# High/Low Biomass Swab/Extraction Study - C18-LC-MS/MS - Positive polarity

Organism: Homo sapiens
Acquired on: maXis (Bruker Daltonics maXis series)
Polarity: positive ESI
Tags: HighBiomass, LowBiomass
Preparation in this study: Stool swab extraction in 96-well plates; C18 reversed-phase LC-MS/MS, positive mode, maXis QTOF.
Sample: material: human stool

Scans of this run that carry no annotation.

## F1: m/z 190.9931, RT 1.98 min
87.0473 35
96.9330 44
102.9751 35
105.9663 74
105.9807 49
121.9709 66
130.0856 100
139.9846 71
143.9993 33
149.9623 71
166.0004 36
166.9772 59
167.0703 50
167.9774 91
168.9800 52
179.0236 44
181.0400 35
185.0536 40

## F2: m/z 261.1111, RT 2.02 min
105.0339 75
123.0802 70
134.1071 83
142.1278 59
144.0039 83
155.0371 63
162.0006 77
179.0025 67
199.0735 74
203.0415 70
204.9966 67
205.0336 64
219.0205 63
232.0765 92
236.0704 100
241.0821 69
245.0839 63
249.1061 74

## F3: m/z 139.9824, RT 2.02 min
80.9476 33
82.0263 23
95.0824 31
97.0621 29
98.0658 25
98.9578 30
114.0329 27
114.0923 28
116.9675 31
118.0355 36
118.0528 34
119.9963 30
121.0374 29
122.9721 24
123.0824 31
131.9813 32
137.9867 31
139.9812 100

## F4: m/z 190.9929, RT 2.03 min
82.0065 17
101.0874 18
130.0853 46
139.9814 21
142.0946 14
144.1019 27
149.9648 28
155.1040 22
159.0685 18
160.0228 14
163.0221 16
167.0268 16
167.9767 100
168.0330 17
168.9734 26
173.0048 15
177.0474 18
181.1368 21

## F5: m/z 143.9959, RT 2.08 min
82.0154 46
84.9614 53
86.0650 23
101.9507 73
104.0065 59
107.0826 51
116.0715 66
119.0050 45
121.9687 100
122.0148 31
125.9865 55
126.0668 88
126.9518 69
127.9760 31
139.0044 52
140.9875 68
143.9959 64

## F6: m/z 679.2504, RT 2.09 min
105.0332 5
197.9838 5
243.1001 5
272.7138 6
284.0515 4
299.1551 5
337.1050 36
338.1039 18
339.1078 5
339.1235 5
365.1357 100
366.1374 41
399.1198 5
427.0904 4
464.8572 5
509.1872 4
530.9907 4
545.0884 5

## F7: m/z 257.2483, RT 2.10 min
106.0381 27
111.0882 29
117.0912 30
120.0769 27
163.0744 41
164.0805 35
181.0565 27
187.0307 52
189.1384 32
191.0408 30
202.0609 30
207.9707 35
217.0535 28
219.0146 29
222.0468 29
234.9811 32
239.1523 26
257.2510 100

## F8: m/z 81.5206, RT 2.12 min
79.0180 100

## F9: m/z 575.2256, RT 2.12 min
207.9965 10
233.0814 20
234.0829 18
261.1097 24
267.0374 11
314.2127 10
337.1077 100
338.1096 10
365.1374 77
366.1411 13
367.1445 12
376.2364 10
389.0154 11
443.1270 12
480.4870 11
497.0841 10
506.0248 11
546.9933 13

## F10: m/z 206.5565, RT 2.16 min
105.0327 94
123.9594 53
125.9905 47
152.0338 42
155.1062 61
160.9942 46
164.0541 54
164.9977 88
167.0779 56
170.0878 45
171.0355 46
176.0511 56
187.0904 44
188.0896 47
195.0495 100
197.0050 49
197.1228 46
205.0390 63

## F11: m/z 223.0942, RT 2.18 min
95.0474 4
98.9953 5
105.0356 4
148.9729 6
150.0084 5
151.0329 5
152.0511 5
165.0974 5
169.0523 5
181.0884 4
183.0253 5
188.1115 5
193.0850 6
198.0535 5
198.9583 4
204.0524 5
207.1426 9
223.0932 100

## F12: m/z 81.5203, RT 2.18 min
79.0148 100
79.2553 37

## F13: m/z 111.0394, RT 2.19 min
78.0001 29
79.0201 39
87.0046 30
88.0239 100
90.0104 24
90.9503 37
97.0268 42
97.1034 6
97.9929 20
98.0185 36
99.0129 22
109.0295 36

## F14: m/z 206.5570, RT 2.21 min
105.0352 77
113.0582 88
119.0853 81
123.0796 84
137.0609 87
149.0916 75
152.0756 64
154.0137 78
156.0312 78
160.1081 75
166.0567 90
167.0368 72
169.0833 71
187.1007 75
191.0900 75
192.0311 71
195.0535 96
197.0167 100

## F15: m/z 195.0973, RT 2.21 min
86.0890 20
87.0435 24
95.0823 31
100.0246 34
127.0487 27
133.0843 22
136.9422 24
144.9598 22
152.9546 38
154.1001 24
155.0716 23
157.0337 36
158.0063 23
166.9906 24
178.9969 25
185.0562 35
187.0794 34
195.0935 100

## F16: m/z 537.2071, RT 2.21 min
149.0578 14
160.9918 13
197.0865 15
209.0786 14
221.1261 14
225.1095 29
277.1208 14
307.0917 15
310.1409 13
323.1632 14
335.1709 13
337.1057 100
338.1073 43
343.0681 14
365.1378 25
371.0782 15
389.2579 14
474.0623 15

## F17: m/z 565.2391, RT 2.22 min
100.9893 9
151.0402 7
169.0497 7
207.9933 8
218.0415 8
243.0490 8
251.1250 18
254.1105 11
281.0701 8
315.0868 7
324.1898 8
337.1048 19
365.1357 100
365.1900 7
366.1364 11
367.1388 8
427.0939 8
543.1166 10

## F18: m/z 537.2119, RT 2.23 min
149.0602 13
174.1596 12
223.0936 17
240.0764 10
291.1010 11
292.0992 11
333.1212 11
336.6541 10
336.8547 11
337.1026 100
338.1115 24
339.1156 11
365.1311 15
395.0877 16
430.1358 11
434.0371 11
493.2697 16
509.9950 10

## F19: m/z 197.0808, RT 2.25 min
97.9910 31
105.0337 33
109.0648 37
126.0401 32
142.9965 33
151.0401 56
151.0721 30
153.0481 37
158.0594 38
165.0285 30
173.0699 41
176.0144 35
179.1092 48
181.0858 34
181.1221 34
189.0562 34
191.0654 32
197.0837 100

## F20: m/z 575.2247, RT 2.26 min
173.1301 28
183.1033 22
233.1012 24
248.0777 25
257.1369 22
261.1136 35
274.0680 31
337.1039 87
338.1112 51
365.1331 100
366.1340 48
409.1061 23
414.1888 23
471.2141 24
491.0998 25
528.1262 23
537.1425 26
573.1138 24

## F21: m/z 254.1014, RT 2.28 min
95.0513 43
99.9591 49
113.0561 38
117.0998 40
131.0851 48
150.0475 38
167.0729 40
172.0973 57
173.0934 47
195.0516 36
195.0865 47
195.1182 38
199.0453 40
208.0737 50
225.0818 39
227.0338 42
239.1500 56
254.1007 100

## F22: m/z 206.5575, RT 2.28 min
84.9583 39
89.0997 37
105.0316 100
111.0798 36
121.0767 38
125.0621 32
130.0899 28
143.0370 28
147.0837 30
160.9924 47
162.0081 28
169.0498 41
169.0927 39
186.0340 30
186.0584 47
188.1229 37
189.1055 35
195.0561 35

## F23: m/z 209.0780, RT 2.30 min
91.0507 50
102.8681 43
125.1287 42
146.0462 45
149.0602 84
150.0668 51
166.1104 42
167.9824 51
169.0564 51
171.0304 38
175.1159 45
178.0458 41
179.0713 41
187.9778 43
189.0560 43
190.1264 45
193.0766 37
209.0759 100

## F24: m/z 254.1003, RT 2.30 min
87.0435 20
95.0485 20
103.0799 20
105.0309 18
115.0751 19
163.0738 28
172.0977 38
173.1027 19
193.1374 21
194.1129 30
196.0050 19
201.0078 18
208.0993 17
223.0638 18
225.0786 22
233.0888 17
239.1447 26
254.1026 100

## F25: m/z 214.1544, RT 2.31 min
84.9600 84
85.0682 45
133.0957 43
135.0826 45
143.9987 57
151.0548 48
154.1256 100
162.0774 52
163.0700 50
167.0625 73
171.1511 95
172.9756 44
181.0821 47
191.0738 48
192.0338 47
193.0766 45
195.1069 69
208.0907 45

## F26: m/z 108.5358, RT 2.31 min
81.0692 100
86.0041 100
99.0506 19

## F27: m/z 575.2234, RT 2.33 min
105.0342 18
129.1707 22
217.0327 20
224.1311 17
253.0878 18
261.1089 35
284.0947 18
304.0853 17
324.1504 17
337.1049 100
338.1098 31
357.1255 22
365.1375 86
366.1305 39
368.4555 22
409.0977 17
427.1103 19
467.1827 17

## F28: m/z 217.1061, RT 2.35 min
95.0882 32
105.0306 43
125.0977 27
139.0782 28
151.0361 27
160.0755 26
170.1217 25
172.0279 27
172.0983 34
181.1153 25
183.1017 35
195.0905 30
201.1152 28
204.0497 31
206.1481 25
207.0523 26
213.0010 25
217.1076 100

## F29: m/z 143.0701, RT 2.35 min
84.0190 41
84.9593 92
96.0892 50
97.0627 38
97.9300 46
102.9681 38
112.9526 38
112.9927 45
125.0944 50
125.9308 44
125.9832 37
127.1116 39
131.9698 34
132.0452 43
136.0225 38
140.0213 48
140.0401 61
143.0738 100

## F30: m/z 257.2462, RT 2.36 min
83.0830 44
91.0565 50
105.0311 79
133.0684 47
133.1028 44
167.1398 44
169.0886 47
185.0861 51
195.0995 47
197.0465 72
205.1246 92
215.0749 44
217.0452 44
239.1295 100
239.1516 64
247.0516 49
248.0558 59
249.1155 60

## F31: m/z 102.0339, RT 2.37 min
78.9300 7
79.0181 39
84.9602 9
88.0230 100
89.9463 6
90.0425 12
91.0262 6
92.0286 12
97.0276 19
100.0320 13

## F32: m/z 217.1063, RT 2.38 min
97.0290 29
105.0304 46
111.0756 30
131.0259 32
137.0963 34
141.0631 33
145.0648 30
151.0366 50
155.1356 32
158.0853 32
159.1236 37
182.0879 32
183.1002 59
195.0463 30
198.1432 31
199.1021 31
206.0454 34
217.1043 100

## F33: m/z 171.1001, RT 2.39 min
81.0693 38
87.0439 38
105.0383 37
120.0529 45
123.0779 33
125.1111 37
125.9858 49
135.1152 33
138.8616 34
141.0325 39
152.0365 34
153.1047 35
155.0520 33
163.0779 42
168.0536 39
168.0742 34
169.0758 43
171.0991 100

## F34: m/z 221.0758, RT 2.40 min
83.0885 61
132.9973 60
139.0711 90
154.0189 65
163.0754 100
170.0777 76
175.1167 63
178.0328 64
178.1257 74
185.1187 65
191.1287 58
193.0815 62
200.0667 64
203.1023 60
203.1346 82
209.0620 69
210.0891 68
217.0359 67

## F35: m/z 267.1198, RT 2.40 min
95.0843 28
105.0362 60
166.0953 37
173.1132 35
180.9950 28
185.0889 27
187.1204 30
209.0747 37
209.1143 37
212.0330 27
220.9490 30
222.0527 36
231.1082 29
232.0946 31
239.1565 61
247.1455 29
251.9918 31
267.1207 100

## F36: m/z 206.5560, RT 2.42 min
96.0911 40
105.0315 100
124.0835 43
131.0577 41
131.0964 55
139.0982 48
145.1109 41
151.0749 47
161.0605 47
162.0865 48
167.0137 43
167.0420 40
169.0859 41
178.0724 45
178.9996 44
184.0650 47
185.9309 44
195.0460 49

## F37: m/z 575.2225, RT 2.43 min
163.0803 20
170.0620 18
175.0686 17
201.0587 19
202.1314 16
225.0411 21
236.0762 16
243.1049 19
249.1215 16
261.1108 32
285.0809 17
295.1107 17
299.1479 16
337.1037 81
338.1102 51
365.1341 100
513.0657 18
544.0346 16

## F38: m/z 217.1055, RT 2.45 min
105.0342 88
112.0857 48
115.0243 52
116.9879 50
135.1173 52
137.0959 42
139.0185 46
154.0952 46
157.0898 67
168.0044 48
176.0592 44
177.0392 52
181.1228 43
189.0507 43
195.0494 100
198.1403 50
201.1461 51
217.1046 67

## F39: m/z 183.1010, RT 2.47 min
85.1013 32
96.9976 34
97.9671 44
98.9696 31
101.1173 32
113.9606 32
125.0546 33
125.0981 31
129.0489 37
141.9575 91
154.0435 33
160.0529 34
160.9723 32
162.0031 36
165.0908 57
172.0487 53
175.1003 31
183.0975 100

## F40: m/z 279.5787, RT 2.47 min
146.9994 43
149.0256 100
159.0724 27
183.0818 26
185.0790 35
192.0780 25
205.0961 27
221.0791 49
223.0521 30
227.0398 30
228.9100 25
233.1042 27
245.0308 26
257.0923 31
259.0690 59
262.1827 27
268.0683 35
277.0730 29

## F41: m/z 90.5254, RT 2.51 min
79.0167 65
79.6044 19
88.0233 100
88.5226 48

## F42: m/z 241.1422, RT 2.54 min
87.0807 18
89.0284 20
95.0513 31
95.0823 22
101.0593 17
105.0514 21
121.1021 18
123.0789 27
131.0508 21
131.0877 22
136.9330 17
159.0683 26
181.0462 21
183.0978 17
207.1376 24
223.1365 20
225.1394 33
241.1413 100

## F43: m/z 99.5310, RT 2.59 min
81.0692 45
90.5222 41
97.0262 100

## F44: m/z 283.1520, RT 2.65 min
89.0603 7
99.0457 7
136.0712 6
137.0610 6
159.0838 7
173.0332 6
175.0371 6
194.1003 7
196.1054 6
197.0615 6
203.1407 6
211.0612 6
239.0518 6
241.0818 12
261.1150 9
265.1391 14
266.1459 9
283.1524 100

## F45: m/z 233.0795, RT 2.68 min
83.0885 30
87.0440 26
133.1032 18
137.0936 20
151.0379 19
153.0310 18
172.0966 74
172.1353 19
173.0996 49
178.9996 28
194.8296 18
197.0811 33
209.0626 22
215.0597 20
215.1453 21
226.1181 19
229.1297 21
233.0789 100

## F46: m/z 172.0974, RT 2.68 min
87.0426 91
91.0547 38
93.0683 53
96.0055 31
97.0682 34
107.0868 47
113.0572 34
113.0963 37
119.0863 35
125.0967 59
130.0877 65
134.9095 37
136.0780 31
149.0604 33
153.1080 34
154.1249 42
155.1068 63
172.1005 100

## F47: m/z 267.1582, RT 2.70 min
81.0317 25
85.1054 24
101.0613 22
121.0617 20
123.0448 21
153.9719 29
154.0533 22
173.0996 21
180.0747 20
202.1287 22
215.1478 21
216.0353 21
233.0587 22
234.0645 21
248.1341 22
251.1257 30
259.0822 23
267.1586 100

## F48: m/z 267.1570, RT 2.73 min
109.0662 17
110.0678 17
120.0876 21
153.0874 17
161.1286 18
167.0765 19
173.0936 29
177.0551 17
186.0664 17
186.1125 30
186.1369 18
214.1398 17
215.1389 17
231.1067 28
249.1121 23
250.1102 28
262.1117 17
267.1573 100

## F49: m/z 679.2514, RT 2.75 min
181.0495 10
205.9539 11
211.0641 11
215.1384 23
255.0432 12
269.1595 11
277.0845 10
337.1071 44
338.1081 22
365.1373 100
366.1417 19
367.1395 13
382.1088 11
392.1149 10
453.2109 10
503.2362 10
553.7932 12
664.2112 13

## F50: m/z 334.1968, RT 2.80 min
93.0728 17
101.8923 19
130.9847 19
139.0800 17
149.0595 100
150.0643 28
158.1292 20
160.1338 56
175.0770 29
175.0995 19
197.0110 22
215.1270 17
231.0544 23
235.0476 19
249.0563 20
306.1341 20
316.1851 29
334.1954 53

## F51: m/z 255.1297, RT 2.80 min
85.0993 23
142.9987 22
163.0765 30
194.0918 24
195.0319 21
195.0978 100
196.1024 25
197.0794 40
203.0339 22
219.1024 28
221.1643 23
231.0565 24
232.1669 25
237.1455 34
238.1547 29
239.1294 59
244.0945 22
245.0958 23

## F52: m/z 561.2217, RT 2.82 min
162.0712 5
167.0726 10
195.0327 6
213.0435 34
215.1358 6
231.0536 55
249.0707 11
299.0409 5
323.1480 8
324.1537 7
325.1568 5
337.1014 9
343.1479 6
385.1717 5
387.1327 100
387.1962 7
388.1328 15
389.1394 5

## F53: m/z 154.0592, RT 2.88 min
93.0364 20
95.0492 14
95.0861 14
97.0386 16
107.0290 15
109.0979 12
111.0775 18
113.9456 21
121.0655 13
122.0410 15
125.0585 17
127.0345 82
127.0710 17
129.1029 14
135.1126 14
141.0251 12
141.0534 15
154.0594 100

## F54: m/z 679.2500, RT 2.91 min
135.1472 13
238.0787 24
307.1103 26
309.2657 10
321.1537 14
323.1449 12
335.1449 16
337.1055 76
338.1079 14
365.1364 100
366.1385 29
366.8768 10
367.1489 13
368.1836 12
369.1882 14
374.1903 11
441.7331 10
481.2180 12

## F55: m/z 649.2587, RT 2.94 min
150.0619 8
169.0477 17
220.0673 16
238.0766 41
239.1253 8
289.0962 19
305.1354 11
307.1106 100
307.1431 9
307.1492 11
308.1167 16
337.1049 73
338.1081 14
351.1753 17
355.2905 10
365.1336 18
367.1723 9
471.2395 9

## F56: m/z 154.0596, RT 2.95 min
95.0881 5
97.0289 5
107.0849 5
113.0201 5
116.9857 8
121.0454 14
122.0455 5
123.0315 7
124.0524 5
125.0575 5
125.1021 6
127.0342 25
128.0367 10
137.0934 7
141.0514 13
142.0802 6
152.0386 6
154.0601 100

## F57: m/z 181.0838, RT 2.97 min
81.0710 36
93.0690 36
97.9712 54
105.0350 33
110.0368 36
117.9597 39
125.0620 32
139.9846 38
150.0425 37
151.0719 42
159.9647 33
160.0703 47
162.0358 34
162.1016 33
163.1107 42
167.0410 46
169.0264 35
181.0861 100

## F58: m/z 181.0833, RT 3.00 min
96.8840 20
107.0723 26
120.0369 23
135.1181 25
136.0873 23
136.1221 20
142.0612 20
149.0505 24
153.0557 27
158.0519 24
159.9706 36
166.0566 22
167.0419 22
169.0574 30
169.9712 20
171.0695 24
179.0846 26
181.0816 100

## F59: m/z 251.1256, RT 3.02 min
86.0945 12
99.0793 14
117.0906 10
133.0521 11
135.1033 10
151.0474 10
161.0982 10
169.0496 11
186.0717 10
193.1014 11
194.0973 11
197.0082 12
207.0509 11
209.1187 13
232.1699 10
233.1148 11
242.1663 13
251.1245 100

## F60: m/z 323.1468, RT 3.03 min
180.0090 26
181.0526 38
197.0445 23
207.0652 27
223.0607 23
246.1437 26
263.0233 25
270.0603 22
277.1880 23
281.0765 25
290.0921 37
299.1510 26
301.0649 23
303.2121 24
305.1694 24
307.1873 36
321.1216 30
323.1444 100

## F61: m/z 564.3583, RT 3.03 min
89.0571 41
133.0849 97
178.1200 23
189.0861 19
221.1391 25
246.1583 20
265.1404 29
265.1641 21
283.1403 20
305.1019 26
307.1544 34
322.8271 21
323.1434 35
337.1055 56
338.1182 33
365.1358 33
547.3307 89
564.3564 100

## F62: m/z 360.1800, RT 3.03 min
105.0338 69
160.1320 27
161.0614 30
162.0669 54
163.0755 100
163.1091 25
176.1540 26
208.1394 20
231.0897 22
255.0874 23
285.0806 22
309.0807 23
324.2272 33
327.0891 27
342.2416 39
343.1647 33
349.1339 25
358.2007 20

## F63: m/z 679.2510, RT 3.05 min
181.0547 7
243.1142 7
323.1369 7
335.1474 10
335.1795 10
337.1040 33
338.1056 21
353.1529 8
353.1911 14
365.1356 100
365.1894 9
366.1339 16
367.1448 12
367.1828 8
367.2093 13
390.0940 10
395.2018 9
432.2332 9

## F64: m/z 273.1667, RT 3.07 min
85.0404 17
126.1115 10
133.0870 10
142.1158 13
167.0702 11
167.1114 10
185.0833 12
190.1320 10
191.1102 10
195.1737 10
203.1190 9
217.0415 10
255.1162 12
255.1668 11
257.0558 10
262.0699 13
263.0912 17
273.1680 100

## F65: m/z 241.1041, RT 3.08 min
91.0527 34
94.0691 29
99.0426 53
99.0566 28
106.0379 32
121.1072 33
125.1016 29
132.1045 33
164.0810 28
179.0847 28
181.1258 29
197.0195 31
199.2332 29
200.0535 29
205.1237 29
229.0753 34
231.0717 35
241.1042 100

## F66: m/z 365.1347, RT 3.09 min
102.0570 6
123.0468 6
125.0664 5
137.0623 5
137.1050 6
162.0610 5
165.0935 5
181.1001 5
228.8645 5
230.0872 5
236.1385 6
243.0674 6
245.0677 5
259.0689 6
301.1375 5
337.1426 6
349.1765 7
365.1358 100

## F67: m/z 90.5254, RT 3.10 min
79.0184 64
88.0218 100

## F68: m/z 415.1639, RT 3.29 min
85.0334 15
99.0487 13
123.0469 16
171.0798 13
209.0459 37
210.0551 21
210.1350 12
211.0967 17
225.1103 13
227.0594 78
228.0632 22
229.0874 18
245.0672 90
263.0783 56
264.0854 15
373.1508 13
381.2246 16
415.1605 100

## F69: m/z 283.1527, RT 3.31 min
99.0429 32
109.0668 32
147.1199 21
165.0878 39
169.1377 21
183.0996 98
189.0880 23
190.1101 21
200.0395 21
205.1198 25
207.1353 21
243.0352 24
245.0668 22
261.0427 34
263.0906 22
264.1539 21
267.1508 28
283.1494 100

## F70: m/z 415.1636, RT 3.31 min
109.0980 18
118.0635 13
149.0991 15
167.0665 16
185.9634 13
198.1655 12
204.0751 14
209.0488 43
227.0592 65
228.0623 20
245.0686 79
255.1195 13
261.0423 14
263.0785 54
273.1340 14
344.2403 12
378.2672 13
415.1635 100

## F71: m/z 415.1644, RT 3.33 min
158.0319 16
173.0613 16
177.0551 19
209.0463 37
223.1252 15
225.1086 15
227.0601 36
228.0612 15
245.0664 87
252.1480 16
261.0378 20
263.0779 68
266.0794 22
291.1479 16
326.1510 15
330.1198 16
369.1506 18
415.1645 100

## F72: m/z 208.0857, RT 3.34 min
81.0692 100
107.0855 66
118.0397 46
123.0403 52
132.0474 55
146.0655 56
147.1005 61
164.0847 44
173.0997 50
175.0423 44
177.0579 80
186.0583 45
189.1101 78
191.1134 83
194.0892 49
196.0866 73
200.1238 48
208.0862 65

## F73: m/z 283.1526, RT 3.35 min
95.0900 13
99.0440 18
104.0288 16
105.0350 16
111.0797 13
137.0655 13
137.0983 27
183.1035 26
184.1081 18
221.1083 19
245.0748 18
246.1291 17
253.0873 36
255.1035 16
261.0530 29
263.0887 23
265.1454 20
283.1505 100

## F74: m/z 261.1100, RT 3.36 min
109.1000 15
122.0257 19
122.1070 17
123.0782 17
143.1129 15
165.1305 22
178.0564 18
183.1372 53
195.0598 16
198.0394 15
202.0182 15
207.1363 17
227.1337 31
242.1169 16
243.1666 17
245.1387 26
249.1213 20
261.1132 100
